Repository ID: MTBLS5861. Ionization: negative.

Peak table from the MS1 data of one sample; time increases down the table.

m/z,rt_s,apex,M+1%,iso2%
1085.398,503,2.4e4,-,-
1085.323,503,2.0e4,-,-
1086.126,503,1.9e4,-,-
1085.472,503,1.8e4,-,-
1085.856,503,1.8e4,-,-
1064.630,504,1.6e5,30,13
791.491,504,3.8e4,-,-
655.223,504,2.2e4,-,-
683.410,504,1.3e4,-,-
1085.742,504,1.1e4,-,-
1064.414,506,1.7e5,37,12
1063.914,506,1.5e5,242,-
1063.356,506,1.3e5,131,-
1065.099,506,1.1e5,32,11
1064.910,506,1.0e5,40,13
1065.135,506,9.8e4,28,13
1064.950,506,9.3e4,37,14
1064.788,506,9.2e4,69,-
1065.216,506,7.5e4,34,16
1065.257,506,7.4e4,28,16
1071.534,506,5.7e4,-,-
1065.490,506,5.4e4,70,-
1065.452,506,5.1e4,68,-
1065.607,506,4.7e4,74,-
1065.723,506,4.3e4,45,-
1065.761,506,4.1e4,39,-
1041.037,506,3.1e4,110,-
1054.027,506,3.0e4,113,-
1067.065,506,1.4e4,70,-
452.142,506,1.2e4,-,-
865.629,508,1.2e5,61,27
760.514,508,3.8e4,-,-
866.305,508,2.5e4,103,-
852.487,508,2.2e4,79,-
866.096,508,1.9e4,122,-
865.902,508,1.8e4,127,-
867.134,508,1.6e4,-,-
866.031,508,1.4e4,186,-
867.273,508,1.4e4,-,-
768.494,508,1.3e4,-,-
865.727,509,1.1e5,31,-
866.852,509,3.7e4,-,-
290.118,509,3.6e4,-,-
867.663,509,2.4e4,-,-
866.962,509,2.2e4,-,-
290.158,509,1.9e4,-,-
867.030,509,1.7e4,-,-
1236.595,509,1.6e4,128,-
397.370,509,1.6e4,-,-
743.491,509,1.6e4,-,-
867.376,509,1.6e4,106,-
867.445,509,1.5e4,-,-
867.412,509,1.5e4,-,-
867.799,509,1.5e4,-,-
916.476,511,1.9e5,95,-
804.538,511,8.6e4,-,-
776.501,511,3.0e4,48,-
903.507,511,2.9e4,51,-
919.607,511,2.4e4,-,-
1074.025,511,2.3e4,107,-
1215.588,511,1.7e4,119,-
922.633,513,1.6e5,50,22
802.527,513,1.5e5,48,-
753.450,513,8.0e4,45,-
1076.038,513,6.3e4,101,-
892.631,513,4.3e4,-,-
854.551,513,4.1e4,44,-
1067.032,513,3.2e4,65,-
973.527,513,2.1e4,-,-
761.515,513,2.1e4,-,-
786.528,513,2.0e4,51,-
939.768,513,2.0e4,115,-
752.495,513,1.4e4,-,-
923.520,513,1.4e4,-,-
715.498,513,1.3e4,-,-
877.547,513,1.3e4,-,-
313.826,513,1.2e4,-,-
272.123,513,1.2e4,-,-
920.618,514,1.3e5,54,-
793.504,514,1.2e5,-,-
926.489,514,7.0e4,81,-
488.380,514,6.4e4,-,-
665.207,514,5.3e4,32,-
910.476,514,5.2e4,90,-
838.537,514,4.9e4,51,-
925.528,514,4.5e4,49,-
949.526,514,4.1e4,56,-
829.491,514,3.5e4,-,-
748.517,514,3.5e4,-,-
804.486,514,3.2e4,-,-
805.491,514,3.2e4,-,-
925.764,514,2.9e4,129,-
808.553,514,2.6e4,-,-
894.625,514,2.5e4,-,-
770.509,514,2.2e4,-,-
779.468,514,2.0e4,70,-
914.294,514,1.9e4,-,-
834.586,514,1.7e4,-,-
618.480,514,1.6e4,-,-
782.534,514,1.5e4,-,-
